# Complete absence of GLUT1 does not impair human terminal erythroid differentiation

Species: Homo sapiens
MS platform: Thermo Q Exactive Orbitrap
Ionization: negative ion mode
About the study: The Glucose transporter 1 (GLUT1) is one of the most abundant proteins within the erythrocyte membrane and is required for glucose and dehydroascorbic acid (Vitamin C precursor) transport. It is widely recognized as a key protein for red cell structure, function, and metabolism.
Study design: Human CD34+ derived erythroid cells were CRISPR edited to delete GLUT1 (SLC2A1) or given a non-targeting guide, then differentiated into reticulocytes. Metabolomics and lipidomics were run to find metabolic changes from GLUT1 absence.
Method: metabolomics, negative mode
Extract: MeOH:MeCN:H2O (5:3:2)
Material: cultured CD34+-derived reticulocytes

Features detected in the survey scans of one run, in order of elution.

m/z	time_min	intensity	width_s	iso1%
174.886	3.75	3.2e4	8	-
101.023	3.75	3.0e4	15	-
131.070	3.75	2.6e4	10	-
100.002	3.75	2.6e4	4	-
145.086	3.75	2.5e4	4	-
122.023	3.75	2.4e4	9	-
87.044	3.75	2.2e4	6	-
155.864	3.75	2.1e4	2	-
201.905	3.75	2.1e4	3	-
118.968	3.75	2.1e4	6	-
229.144	3.75	1.9e4	8	-
163.060	3.75	1.7e4	7	-
110.023	3.75	1.6e4	3	-
159.101	3.75	1.5e4	14	-
192.957	3.75	1.5e4	3	-
84.027	3.75	1.4e4	5	-
116.971	3.76	5.7e4	7	-
131.016	3.76	5.5e4	4	-
125.899	3.76	5.1e4	3	-
130.086	3.76	5.0e4	4	-
119.923	3.76	4.0e4	2	-
315.893	3.76	3.3e4	5	-
242.176	3.76	3.2e4	2	-
101.059	3.76	3.1e4	5	-
129.018	3.76	2.8e4	7	-
216.918	3.76	2.7e4	3	-
261.025	3.76	2.6e4	3	-
185.117	3.76	2.4e4	8	-
161.034	3.76	2.4e4	4	-
127.896	3.76	2.4e4	4	-
181.939	3.76	2.3e4	2	-
74.023	3.76	2.0e4	5	-
115.002	3.76	1.7e4	7	-
199.133	3.76	1.7e4	5	-
160.024	3.76	1.4e4	3	-
155.946	3.76	1.2e4	7	-
105.018	3.76	1.2e4	4	-
164.070	3.76	1.1e4	2	-
103.002	3.76	5.3e4	6	-
301.907	3.76	5.1e4	3	-
380.847	3.76	5.1e4	1	-
482.254	3.76	4.9e4	3	53
319.884	3.76	4.6e4	2	-
201.948	3.76	4.4e4	4	-
358.844	3.76	4.4e4	2	-
436.820	3.76	4.3e4	2	-
241.907	3.76	4.1e4	2	-
154.917	3.76	4.0e4	3	-
204.941	3.76	3.9e4	2	-
179.943	3.76	3.9e4	3	-
144.973	3.76	3.1e4	2	-
203.944	3.76	3.1e4	3	-
282.918	3.76	2.7e4	2	-
294.896	3.76	2.4e4	2	-
146.045	3.76	2.3e4	7	-
319.918	3.76	2.2e4	3	-
283.918	3.76	2.1e4	2	-
306.076	3.76	1.9e4	6	-
195.044	3.76	1.8e4	9	-
143.977	3.76	1.1e4	3	-
376.856	3.77	5.5e4	3	23
155.000	3.77	5.0e4	8	-
124.967	3.77	3.7e4	5	-
78.964	3.77	3.6e4	3	-
216.909	3.77	3.4e4	2	-
177.948	3.77	2.7e4	5	-
265.148	3.77	2.7e4	2	-
299.044	3.77	2.7e4	16	-
296.883	3.77	2.6e4	3	-
158.889	3.77	2.5e4	2	-
224.947	3.77	2.5e4	2	-
132.029	3.77	2.5e4	7	-
141.981	3.77	2.1e4	5	-
254.961	3.77	2.1e4	6	-
174.860	3.77	2.1e4	2	-
274.888	3.77	2.0e4	3	-
177.859	3.77	1.9e4	4	-
256.922	3.77	1.9e4	3	-
78.956	3.77	1.8e4	4	-
220.955	3.77	1.8e4	6	-
132.945	3.77	1.6e4	7	-
218.852	3.77	1.4e4	12	-
476.207	3.77	1.3e4	2	-
342.798	3.77	1.3e4	5	-
446.228	3.77	1.0e4	5	-
143.106	3.78	5.2e4	13	-
352.856	3.78	5.2e4	6	27
164.888	3.78	3.8e4	2	-
162.887	3.78	3.2e4	2	-
340.796	3.78	3.0e4	4	-
161.888	3.78	2.6e4	3	-
133.013	3.78	2.4e4	6	-
374.860	3.78	2.4e4	3	-
99.970	3.78	2.4e4	5	-
156.996	3.78	1.9e4	3	-
337.796	3.78	1.8e4	5	-
302.051	3.78	1.5e4	3	-
160.888	3.78	1.5e4	2	-
242.866	3.78	1.4e4	3	-
103.955	3.78	1.1e4	3	-
173.956	3.78	2.8e4	10	-
118.941	3.78	2.7e4	4	-
95.979	3.78	2.5e4	8	-
134.914	3.78	1.8e4	5	-
152.967	3.78	8.7e3	5	-
478.166	3.79	5.0e4	4	35
161.893	3.79	4.5e4	5	-
164.894	3.79	4.4e4	6	-
314.894	3.79	2.7e4	4	-
460.244	3.79	2.6e4	3	-
436.200	3.79	2.5e4	3	-
338.795	3.79	2.0e4	4	-
132.922	3.79	1.7e4	6	-
199.953	3.79	1.7e4	11	-
400.223	3.79	1.6e4	2	-
452.174	3.79	1.3e4	4	-
309.856	3.79	1.2e4	2	-
311.169	3.79	1.1e4	4	-
275.879	3.79	1.1e4	6	-
158.892	3.80	4.2e4	6	-
314.336	3.80	3.6e4	7	-
426.022	3.80	2.4e4	10	-
274.353	3.80	2.2e4	4	-
346.056	3.80	1.9e4	8	-
476.220	3.80	1.7e4	3	-
271.228	3.80	1.6e4	5	-
339.796	3.80	1.4e4	4	-
312.856	3.80	1.4e4	3	-
763.560	3.80	1.4e4	4	-
80.010	3.80	1.3e4	7	-
113.950	3.80	1.3e4	6	-
306.857	3.80	1.2e4	4	-
456.218	3.80	1.1e4	2	-
295.831	3.80	8.5e3	11	-
235.871	3.80	7.5e3	3	-
217.853	3.81	4.9e4	12	-
154.883	3.81	2.2e4	9	-
154.974	3.81	1.6e4	7	-
480.182	3.81	9.3e3	2	-
130.094	3.81	8.7e3	5	-
118.898	3.81	8.2e3	10	-
330.919	3.81	7.7e3	10	-
137.995	3.82	2.8e4	7	-
139.974	3.82	2.2e4	7	-
74.960	3.82	2.0e4	21	-
392.257	3.82	1.4e4	3	-
241.870	3.82	9.4e3	6	-
184.985	3.82	8.1e3	11	-
234.369	3.82	8.1e3	4	-
150.988	3.82	7.2e3	6	-
313.844	3.82	6.2e3	4	-
286.934	3.82	4.0e4	7	-
161.099	3.82	3.3e4	7	-
302.908	3.82	2.6e4	6	-
214.859	3.82	2.3e4	11	-
111.007	3.82	2.1e4	15	-
236.887	3.82	2.0e4	13	-
273.883	3.82	1.9e4	9	-
240.081	3.82	1.4e4	10	-
150.888	3.82	1.3e4	5	-
108.020	3.82	1.1e4	4	-
364.877	3.82	9.9e3	8	-
237.098	3.82	8.4e3	5	-
192.022	3.82	8.3e3	8	-
119.000	3.82	6.2e3	6	-
138.909	3.83	3.7e4	20	-
95.984	3.83	1.7e4	8	-
220.887	3.83	1.3e4	4	-
324.919	3.83	1.1e4	4	-
123.979	3.83	1.1e4	11	-
180.951	3.83	1.1e4	4	-
257.925	3.83	1.1e4	10	-
116.958	3.83	1.0e4	9	-
365.310	3.83	8.3e3	7	-
90.934	3.83	5.8e3	8	-
138.979	3.83	5.4e3	7	-
214.939	3.83	5.2e3	10	-
505.988	3.84	4.9e4	11	-
354.319	3.84	4.0e4	8	-
258.921	3.84	3.8e4	10	-
158.924	3.84	2.2e4	11	-
276.931	3.84	2.1e4	10	-
336.898	3.84	1.9e4	10	-
166.982	3.84	1.4e4	10	-
394.867	3.84	1.2e4	10	-
406.273	3.84	1.1e4	6	-
197.894	3.84	7.6e3	8	-
340.924	3.84	7.6e3	9	-
394.302	3.85	1.5e4	7	-
358.837	3.85	7.9e3	6	-
321.081	3.85	7.4e3	13	-
202.938	3.85	6.2e3	8	-
298.865	3.85	6.0e3	6	-
175.945	3.85	5.7e3	7	-
222.931	3.85	4.8e3	10	-
211.039	3.86	4.6e3	8	-
118.931	3.87	1.9e4	2	-
134.924	3.87	4.8e3	8	-
157.049	3.87	4.4e3	4	-
178.883	3.87	2.0e4	10	-
